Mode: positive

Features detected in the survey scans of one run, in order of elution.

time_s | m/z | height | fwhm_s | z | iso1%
109 | 385.224 | 5.3e3 | 2 | 2 | 35
110 | 246.209 | 4.1e3 | 3 | - | -
110 | 231.907 | 3.4e3 | 3 | - | -
110 | 192.065 | 8.6e3 | 3 | - | -
110 | 239.966 | 4.3e3 | 2 | - | -
110 | 209.092 | 4.2e3 | 3 | - | -
110 | 146.058 | 4.1e3 | 2 | - | -
110 | 262.163 | 3.4e3 | 8 | - | -
110 | 167.012 | 8.4e3 | 50 | - | -
111 | 603.260 | 4.1e3 | 2 | - | -
111 | 321.107 | 3.5e3 | 2 | 2 | 29
111 | 467.573 | 3.6e3 | 2 | - | -
111 | 486.549 | 3.4e3 | 2 | 2 | 51
112 | 327.060 | 2.7e4 | 2 | 2 | 24
112 | 355.038 | 2.3e4 | 2 | 2 | 23
112 | 668.029 | 1.8e4 | 2 | - | -
112 | 136.062 | 1.6e4 | 3 | - | -
112 | 334.520 | 1.1e4 | 2 | - | -
112 | 278.071 | 9.4e3 | 1 | 2 | 25
112 | 280.674 | 9.2e3 | 2 | - | -
112 | 388.011 | 7.6e3 | 2 | 2 | 27
112 | 652.062 | 7.6e3 | 2 | - | -
112 | 271.670 | 5.8e3 | 2 | 2 | 49
112 | 397.013 | 5.5e3 | 2 | 2 | 33
112 | 383.012 | 4.6e3 | 2 | - | -
112 | 582.318 | 4.6e3 | 2 | - | -
112 | 263.354 | 4.0e3 | 2 | - | -
112 | 347.044 | 3.7e3 | 2 | - | -
112 | 675.092 | 3.5e3 | 2 | - | -
112 | 112.050 | 2.5e4 | 3 | - | -
112 | 633.943 | 1.2e4 | 2 | - | -
112 | 560.338 | 9.1e3 | 2 | 1 | 26
112 | 338.048 | 8.1e3 | 2 | 2 | 27
112 | 641.405 | 4.0e3 | 2 | - | -
112 | 413.203 | 3.3e3 | 3 | - | -
112 | 367.562 | 3.2e3 | 2 | 2 | 49
113 | 335.056 | 1.3e4 | 2 | 2 | 25
113 | 659.833 | 1.3e4 | 2 | - | -
113 | 310.176 | 1.2e4 | 6 | 1 | 17
113 | 556.003 | 9.8e3 | 2 | 1 | 18
113 | 671.895 | 6.6e3 | 2 | 2 | 49
113 | 354.531 | 6.6e3 | 3 | - | -
113 | 324.059 | 5.6e3 | 2 | - | -
113 | 420.079 | 5.0e3 | 3 | - | -
113 | 330.060 | 4.4e3 | 3 | - | -
113 | 499.287 | 3.9e3 | 2 | - | -
113 | 574.128 | 3.6e3 | 2 | - | -
113 | 396.004 | 3.6e3 | 2 | 2 | 63
113 | 574.013 | 3.4e3 | 2 | - | -
113 | 407.366 | 3.2e3 | 4 | - | -
113 | 632.059 | 1.9e4 | 2 | - | -
113 | 660.912 | 1.8e4 | 2 | 1 | 9
113 | 367.892 | 1.6e4 | 4 | - | -
113 | 365.389 | 1.3e4 | 3 | - | -
113 | 641.937 | 9.5e3 | 2 | - | -
113 | 153.041 | 8.8e3 | 2 | - | -
113 | 518.052 | 8.7e3 | 3 | - | -
113 | 347.881 | 7.9e3 | 3 | - | -
113 | 679.885 | 7.0e3 | 3 | 2 | 42
113 | 673.814 | 6.7e3 | 3 | - | -
113 | 363.034 | 6.2e3 | 3 | 2 | 28
113 | 715.716 | 6.1e3 | 4 | - | -
113 | 615.029 | 6.0e3 | 2 | - | -
113 | 661.412 | 5.7e3 | 2 | - | -
113 | 326.866 | 4.2e3 | 4 | - | -
113 | 405.010 | 3.8e3 | 2 | 1 | 40
113 | 487.870 | 3.7e3 | 4 | - | -
113 | 307.063 | 3.7e3 | 2 | - | -
113 | 359.902 | 3.7e3 | 3 | 2 | 32
113 | 378.215 | 3.7e3 | 2 | - | -
113 | 814.996 | 3.6e3 | 2 | - | -
113 | 642.441 | 3.5e3 | 2 | - | -
113 | 479.580 | 2.9e4 | 2 | 2 | 43
113 | 633.748 | 2.2e4 | 3 | - | -
113 | 637.018 | 2.1e4 | 2 | - | -
113 | 498.552 | 1.3e4 | 2 | 1 | 17
113 | 682.747 | 1.2e4 | 4 | 1 | 25
113 | 348.394 | 1.2e4 | 3 | 2 | 25
113 | 398.359 | 9.4e3 | 4 | - | -
113 | 356.886 | 8.4e3 | 4 | - | -
113 | 716.734 | 7.8e3 | 4 | 1 | 18
113 | 707.048 | 7.4e3 | 2 | 1 | 17
113 | 335.872 | 6.7e3 | 4 | - | -
113 | 233.055 | 5.6e3 | 4 | - | -
113 | 314.961 | 5.2e3 | 3 | - | -
113 | 634.252 | 4.1e3 | 2 | - | -
113 | 339.391 | 4.1e3 | 4 | 2 | 32
113 | 517.528 | 3.9e3 | 3 | - | -
113 | 357.398 | 3.8e3 | 3 | 2 | 29
113 | 454.183 | 3.6e3 | 2 | - | -
114 | 487.575 | 1.0e4 | 2 | 2 | 32
114 | 506.549 | 5.0e3 | 3 | 2 | 37
114 | 358.700 | 3.5e3 | 3 | - | -
114 | 805.434 | 3.2e3 | 2 | 2 | 57
114 | 389.354 | 3.2e3 | 4 | - | -
114 | 780.134 | 1.1e4 | 2 | - | -
114 | 263.071 | 1.1e4 | 3 | - | -
114 | 409.404 | 7.4e3 | 3 | - | -
114 | 468.067 | 5.3e3 | 4 | 2 | 30
114 | 254.161 | 5.1e3 | 2 | - | -
114 | 716.390 | 4.5e3 | 2 | 1 | 34
114 | 658.741 | 2.7e4 | 3 | 1 | 7
114 | 654.096 | 2.6e4 | 2 | 1 | 19
114 | 674.712 | 1.5e4 | 2 | 1 | 10
114 | 131.049 | 8.9e3 | 2 | - | -
114 | 817.801 | 8.1e3 | 2 | 1 | 18
114 | 487.039 | 5.5e3 | 3 | - | -
114 | 692.040 | 5.0e3 | 2 | - | -
114 | 247.128 | 3.7e3 | 2 | - | -
114 | 935.123 | 3.3e3 | 2 | 1 | 35
114 | 510.916 | 3.3e3 | 2 | 2 | 32
114 | 120.337 | 2.2e4 | 2 | - | -
114 | 149.060 | 2.1e4 | 3 | 1 | 11
114 | 369.111 | 2.0e4 | 2 | 1 | 19
114 | 102.046 | 1.5e4 | 3 | - | -
114 | 91.054 | 1.3e4 | 3 | - | -
114 | 119.072 | 1.1e4 | 3 | - | -
114 | 267.029 | 9.7e3 | 3 | - | -
114 | 93.070 | 7.4e3 | 2 | - | -
114 | 204.034 | 7.2e3 | 3 | - | -
114 | 188.068 | 7.0e3 | 3 | - | -
114 | 302.000 | 6.8e3 | 3 | - | -
114 | 77.038 | 6.4e3 | 3 | - | -
114 | 234.059 | 6.4e3 | 3 | 1 | 27
114 | 245.061 | 4.9e3 | 3 | - | -
114 | 453.064 | 4.5e3 | 2 | - | -
114 | 117.057 | 3.7e3 | 3 | - | -
114 | 272.021 | 3.3e3 | 3 | - | -
115 | 333.992 | 7.3e3 | 3 | - | -
115 | 550.117 | 8.2e3 | 2 | 1 | 22
115 | 510.560 | 5.6e3 | 3 | 2 | 37
115 | 447.592 | 3.4e3 | 2 | - | -
115 | 491.584 | 9.3e3 | 3 | 2 | 45
115 | 279.092 | 7.8e3 | 94 | 1 | 19
115 | 439.596 | 7.3e3 | 2 | - | -
115 | 458.575 | 4.1e3 | 2 | - | -
115 | 592.608 | 3.9e3 | 3 | - | -
115 | 518.554 | 3.3e3 | 3 | 2 | 48
115 | 281.113 | 3.1e3 | 2 | - | -
116 | 589.138 | 2.4e4 | 2 | - | -
116 | 573.142 | 1.4e4 | 2 | 1 | 21
116 | 306.052 | 1.0e4 | 2 | - | -
116 | 462.100 | 7.9e3 | 2 | - | -
116 | 314.046 | 6.4e3 | 2 | - | -
116 | 499.580 | 5.6e3 | 4 | 2 | 36
116 | 476.037 | 5.1e3 | 2 | - | -
116 | 438.089 | 3.3e3 | 2 | - | -
116 | 336.070 | 2.3e4 | 2 | 1 | 11
116 | 298.115 | 7.5e3 | 2 | - | -
116 | 480.073 | 5.4e3 | 3 | 2 | 36
116 | 499.048 | 5.3e3 | 6 | - | -
116 | 479.287 | 3.9e3 | 2 | 2 | 60
116 | 600.608 | 3.6e3 | 3 | 2 | 54
116 | 414.269 | 3.3e3 | 2 | - | -
116 | 367.150 | 1.5e4 | 2 | 1 | 20
116 | 440.089 | 9.4e3 | 2 | - | -
116 | 244.165 | 6.2e3 | 3 | - | -
116 | 459.062 | 5.5e3 | 2 | - | -
116 | 357.248 | 5.3e3 | 3 | - | -
116 | 329.206 | 4.1e3 | 2 | 2 | 33
116 | 490.279 | 3.8e3 | 2 | 2 | 53
116 | 670.092 | 3.4e3 | 4 | 1 | 26
116 | 329.457 | 3.2e3 | 2 | - | -
117 | 472.281 | 7.1e3 | 2 | 2 | 46
117 | 443.768 | 5.7e3 | 2 | 2 | 57
117 | 454.763 | 3.3e3 | 2 | - | -
117 | 483.273 | 6.6e3 | 2 | 2 | 51
117 | 308.686 | 5.1e3 | 2 | 2 | 53
117 | 448.087 | 4.0e3 | 2 | 2 | 41
117 | 612.611 | 3.7e3 | 2 | 2 | 46
117 | 440.967 | 3.6e3 | 2 | - | -
117 | 401.212 | 3.5e3 | 2 | - | -
117 | 587.619 | 3.3e3 | 2 | - | -
117 | 459.600 | 7.1e3 | 1 | - | -
117 | 364.706 | 4.5e3 | 2 | - | -
117 | 478.575 | 4.3e3 | 2 | - | -
117 | 272.936 | 4.2e3 | 2 | - | -
117 | 467.057 | 3.7e3 | 2 | 2 | 45
118 | 240.102 | 1.7e4 | 2 | 1 | 16
118 | 262.083 | 3.5e3 | 2 | - | -
118 | 136.062 | 2.5e4 | 2 | - | -
118 | 263.596 | 1.8e4 | 3 | 2 | 24
118 | 612.075 | 5.6e3 | 3 | - | -
118 | 342.165 | 4.5e3 | 2 | 1 | 30
118 | 412.696 | 4.0e3 | 2 | 2 | 59
118 | 641.360 | 3.7e3 | 2 | 1 | 36
118 | 612.081 | 6.0e3 | 5 | - | -
118 | 335.512 | 5.7e3 | 2 | 3 | 51
118 | 502.765 | 4.9e3 | 2 | 2 | 51
118 | 880.148 | 3.9e3 | 2 | - | -
118 | 526.183 | 3.8e3 | 2 | - | -
118 | 346.963 | 3.6e3 | 2 | - | -
118 | 347.215 | 3.2e3 | 3 | - | -
119 | 306.543 | 1.4e4 | 2 | - | -
119 | 552.739 | 6.1e3 | 2 | 2 | 47
119 | 315.547 | 5.3e3 | 2 | - | -
119 | 328.696 | 8.2e3 | 2 | 2 | 40
119 | 590.123 | 7.5e3 | 2 | - | -
119 | 305.086 | 7.1e3 | 2 | - | -
119 | 452.093 | 6.0e3 | 2 | 2 | 38
119 | 430.205 | 5.0e3 | 2 | - | -
119 | 419.214 | 4.9e3 | 2 | 2 | 29
119 | 471.070 | 4.4e3 | 2 | 2 | 35
119 | 479.065 | 3.6e3 | 3 | - | -
119 | 492.198 | 3.6e3 | 2 | 3 | 68
119 | 298.040 | 3.3e3 | 2 | - | -
119 | 523.225 | 3.1e3 | 2 | - | -
119 | 408.221 | 1.4e4 | 2 | 2 | 41
119 | 509.222 | 8.7e3 | 2 | 1 | 34
119 | 350.702 | 5.9e3 | 2 | 2 | 39
119 | 487.237 | 5.8e3 | 2 | 2 | 54
119 | 460.094 | 4.9e3 | 3 | 2 | 40
119 | 427.194 | 4.2e3 | 2 | - | -
120 | 928.843 | 9.1e3 | 3 | 1 | 18
120 | 430.922 | 7.8e3 | 2 | - | -
120 | 498.228 | 3.5e3 | 1 | 2 | 49
120 | 905.836 | 1.8e4 | 2 | 1 | 23
120 | 459.940 | 1.1e4 | 2 | - | -
120 | 450.933 | 5.6e3 | 2 | - | -
120 | 472.397 | 5.6e3 | 3 | - | -
120 | 439.927 | 5.6e3 | 3 | - | -
120 | 922.824 | 4.7e3 | 2 | - | -
120 | 600.344 | 1.1e4 | 2 | 1 | 29
120 | 622.323 | 5.5e3 | 2 | - | -
121 | 364.875 | 2.8e4 | 2 | 3 | 60
121 | 546.804 | 7.6e3 | 2 | 2 | 53
121 | 601.766 | 3.4e3 | 2 | 2 | 65
121 | 198.941 | 1.3e4 | 1 | - | -
121 | 88.023 | 9.5e3 | 1 | - | -
121 | 188.919 | 8.8e3 | 1 | - | -
121 | 231.911 | 8.6e3 | 3 | - | -
121 | 280.098 | 7.7e3 | 2 | - | -
121 | 77.039 | 7.3e3 | 3 | - | -
121 | 297.925 | 6.1e3 | 2 | - | -
121 | 381.701 | 1.5e4 | 2 | 2 | 36
121 | 272.933 | 5.2e3 | 2 | - | -
121 | 332.505 | 3.3e3 | 2 | 3 | 57
121 | 374.875 | 3.2e3 | 2 | - | -
122 | 162.007 | 4.4e3 | 50 | - | -
122 | 315.679 | 1.2e4 | 3 | 2 | 41
122 | 394.218 | 4.6e3 | 3 | 2 | 41
122 | 145.001 | 3.8e3 | 21 | - | -
122 | 430.228 | 3.5e3 | 2 | - | -
122 | 370.727 | 3.5e3 | 2 | 2 | 55
122 | 326.145 | 3.5e3 | 2 | - | -
122 | 446.195 | 3.9e3 | 2 | - | -
123 | 337.197 | 3.8e3 | 2 | - | -
123 | 236.073 | 5.8e3 | 19 | - | -
123 | 472.241 | 1.5e4 | 2 | 1 | 19
123 | 438.743 | 1.5e4 | 2 | 2 | 41
123 | 137.046 | 8.2e3 | 2 | - | -
123 | 324.677 | 5.5e3 | 2 | 2 | 34
123 | 221.093 | 4.0e3 | 3 | - | -
123 | 289.927 | 3.3e3 | 69 | - | -
124 | 255.598 | 3.1e3 | 2 | - | -
124 | 446.907 | 7.4e3 | 2 | 3 | 68
124 | 447.235 | 5.2e3 | 3 | - | -
124 | 335.431 | 3.9e3 | 3 | - | -
124 | 330.931 | 3.8e3 | 2 | 2 | 33
124 | 335.683 | 3.7e3 | 2 | - | -
124 | 276.181 | 3.1e3 | 2 | - | -
124 | 290.944 | 8.7e3 | 118 | - | -
124 | 295.128 | 5.5e3 | 2 | - | -
124 | 358.692 | 3.9e3 | 3 | 2 | 60
125 | 360.202 | 6.9e3 | 3 | 3 | 54
125 | 395.903 | 4.4e3 | 3 | 3 | 78
125 | 513.095 | 4.2e3 | 2 | - | -
125 | 273.955 | 2.0e4 | 53 | - | -
125 | 395.907 | 4.3e3 | 2 | 3 | 67
125 | 220.023 | 6.4e3 | 10 | - | -
125 | 469.724 | 4.9e3 | 2 | 2 | 43
125 | 427.140 | 4.1e3 | 2 | - | -
126 | 118.122 | 5.7e3 | 22 | - | -
126 | 160.987 | 1.4e4 | 131 | - | -
126 | 387.669 | 5.2e3 | 2 | 2 | 42
126 | 172.072 | 4.2e3 | 2 | - | -
126 | 302.194 | 3.2e3 | 2 | - | -
126 | 239.085 | 5.9e3 | 2 | - | -
127 | 220.117 | 2.4e4 | 2 | - | -
127 | 195.122 | 1.3e4 | 2 | - | -
127 | 279.168 | 1.3e4 | 1 | - | -
127 | 257.979 | 1.0e4 | 12 | - | -
127 | 233.077 | 9.4e3 | 2 | - | -
127 | 261.067 | 4.5e3 | 3 | - | -
127 | 201.129 | 3.6e3 | 2 | - | -
127 | 274.968 | 3.9e3 | 3 | - | -
127 | 449.206 | 3.6e3 | 2 | - | -
128 | 202.013 | 6.1e3 | 114 | - | -
129 | 255.945 | 1.5e4 | 13 | 1 | 12
129 | 70.013 | 6.0e3 | 84 | - | -
129 | 409.176 | 4.0e3 | 2 | - | -
129 | 327.163 | 3.9e3 | 3 | - | -
129 | 255.942 | 1.5e4 | 4 | - | -
129 | 239.966 | 6.6e3 | 5 | - | -
129 | 461.250 | 6.5e3 | 2 | 1 | 25
129 | 345.249 | 3.9e3 | 2 | - | -
129 | 247.128 | 9.7e3 | 2 | 1 | 11
129 | 344.684 | 8.6e3 | 2 | - | -
129 | 450.263 | 6.8e3 | 3 | 2 | 45
129 | 347.849 | 5.9e3 | 2 | 3 | 65
129 | 521.270 | 4.6e3 | 2 | 2 | 57
130 | 424.200 | 5.0e3 | 2 | - | -
130 | 407.172 | 4.6e3 | 2 | 2 | 42
130 | 452.242 | 4.2e3 | 2 | 3 | 55
130 | 775.391 | 4.1e3 | 2 | - | -
130 | 624.817 | 3.4e3 | 3 | 2 | 79
130 | 431.533 | 1.0e4 | 2 | 3 | 61
130 | 635.803 | 7.9e3 | 2 | 2 | 61
130 | 533.331 | 5.8e3 | 2 | - | -
130 | 333.210 | 4.8e3 | 2 | - | -
130 | 286.141 | 3.2e3 | 2 | - | -
131 | 139.018 | 1.3e4 | 121 | - | -
131 | 267.169 | 7.7e3 | 2 | - | -
131 | 390.207 | 5.4e3 | 2 | 3 | 55
131 | 485.248 | 5.2e3 | 2 | 3 | 70
131 | 705.389 | 4.1e3 | 2 | 2 | 72
131 | 231.907 | 4.0e3 | 14 | - | -
131 | 298.043 | 3.9e3 | 11 | - | -
131 | 349.144 | 3.3e3 | 2 | 2 | 37
132 | 257.979 | 1.0e4 | 4 | - | -
132 | 345.196 | 4.0e3 | 2 | 2 | 40
132 | 355.669 | 3.1e3 | 2 | - | -
132 | 207.111 | 3.4e3 | 2 | - | -
132 | 389.237 | 9.1e3 | 2 | - | -
132 | 239.966 | 6.3e3 | 3 | - | -
132 | 384.555 | 4.7e3 | 2 | 3 | 64
133 | 516.765 | 4.1e3 | 3 | - | -
133 | 403.904 | 3.5e3 | 2 | 3 | 44
133 | 593.328 | 2.0e4 | 2 | 1 | 27
133 | 446.260 | 1.3e4 | 2 | 1 | 21
133 | 316.143 | 1.1e4 | 2 | 2 | 39
133 | 334.159 | 9.2e3 | 2 | 1 | 24
133 | 402.189 | 7.3e3 | 3 | 2 | 39
133 | 254.138 | 6.1e3 | 3 | - | -
133 | 482.758 | 6.1e3 | 2 | 2 | 48
133 | 228.103 | 5.2e3 | 3 | - | -
133 | 403.563 | 4.5e3 | 2 | - | -
133 | 195.063 | 4.0e3 | 2 | - | -
133 | 173.080 | 3.2e3 | 2 | - | -
134 | 345.213 | 8.2e3 | 2 | 2 | 33
134 | 254.135 | 5.3e3 | 3 | - | -
134 | 228.100 | 5.2e3 | 3 | - | -
134 | 439.228 | 3.1e3 | 2 | - | -
134 | 729.412 | 2.8e4 | 2 | 1 | 32
134 | 630.342 | 1.2e4 | 2 | 1 | 27
134 | 256.459 | 7.9e3 | 3 | 3 | 40
134 | 356.205 | 7.3e3 | 3 | 2 | 42
134 | 403.159 | 4.7e3 | 3 | - | -
134 | 213.159 | 4.7e3 | 2 | - | -
134 | 376.194 | 4.2e3 | 2 | 2 | 49
134 | 430.228 | 4.0e3 | 2 | - | -
134 | 388.152 | 3.6e3 | 2 | 2 | 34
134 | 395.169 | 3.6e3 | 2 | 2 | 54
134 | 392.171 | 3.4e3 | 2 | 1 | 31
134 | 472.755 | 3.4e3 | 2 | 2 | 61
135 | 485.360 | 6.0e3 | 2 | 1 | 26
135 | 272.936 | 6.1e3 | 4 | - | -
135 | 274.965 | 4.2e3 | 25 | - | -
135 | 466.217 | 3.3e3 | 2 | - | -
136 | 391.227 | 1.9e4 | 2 | 3 | 53
136 | 266.648 | 8.3e3 | 3 | - | -
136 | 532.284 | 7.6e3 | 3 | 1 | 33
136 | 380.208 | 7.2e3 | 2 | 2 | 45
136 | 586.341 | 4.7e3 | 3 | 2 | 59
136 | 285.622 | 4.3e3 | 2 | - | -
136 | 229.152 | 9.6e3 | 3 | - | -
136 | 218.151 | 5.2e3 | 82 | - | -
136 | 390.210 | 4.2e3 | 3 | - | -
136 | 270.191 | 4.1e3 | 3 | - | -
136 | 392.700 | 3.5e3 | 3 | - | -
137 | 373.723 | 1.2e4 | 2 | 2 | 36
137 | 185.022 | 1.2e4 | 83 | - | -
137 | 476.759 | 1.1e4 | 2 | 1 | 15
137 | 462.225 | 7.0e3 | 2 | - | -
137 | 318.178 | 6.7e3 | 3 | 3 | 51
137 | 553.955 | 3.2e3 | 2 | - | -
137 | 556.300 | 3.1e3 | 3 | 2 | 44
137 | 142.976 | 1.4e4 | 24 | - | -
137 | 454.739 | 4.1e3 | 2 | - | -
137 | 282.907 | 3.1e3 | 12 | - | -
138 | 340.684 | 1.9e4 | 3 | 2 | 33
138 | 446.260 | 1.0e4 | 4 | - | -
138 | 239.966 | 7.1e3 | 6 | - | -
138 | 680.362 | 5.2e3 | 3 | - | -
138 | 500.920 | 4.0e3 | 3 | 3 | 94
138 | 277.107 | 4.0e3 | 3 | - | -
138 | 439.188 | 3.2e3 | 3 | - | -
138 | 239.149 | 1.3e4 | 3 | - | -
138 | 636.296 | 6.9e3 | 2 | 2 | 69
138 | 359.656 | 5.8e3 | 4 | 2 | 43
138 | 647.288 | 4.5e3 | 2 | 2 | 59
138 | 201.109 | 4.1e3 | 2 | - | -
138 | 136.062 | 1.5e4 | 4 | 1 | 5
138 | 257.979 | 9.5e3 | 32 | - | -
138 | 320.078 | 6.2e3 | 4 | - | -
138 | 230.141 | 4.4e3 | 3 | - | -
138 | 486.266 | 3.2e3 | 1 | - | -
138 | 477.257 | 6.8e3 | 4 | 3 | 75
138 | 544.057 | 5.1e3 | 2 | - | -
138 | 399.232 | 4.8e3 | 2 | 2 | 44
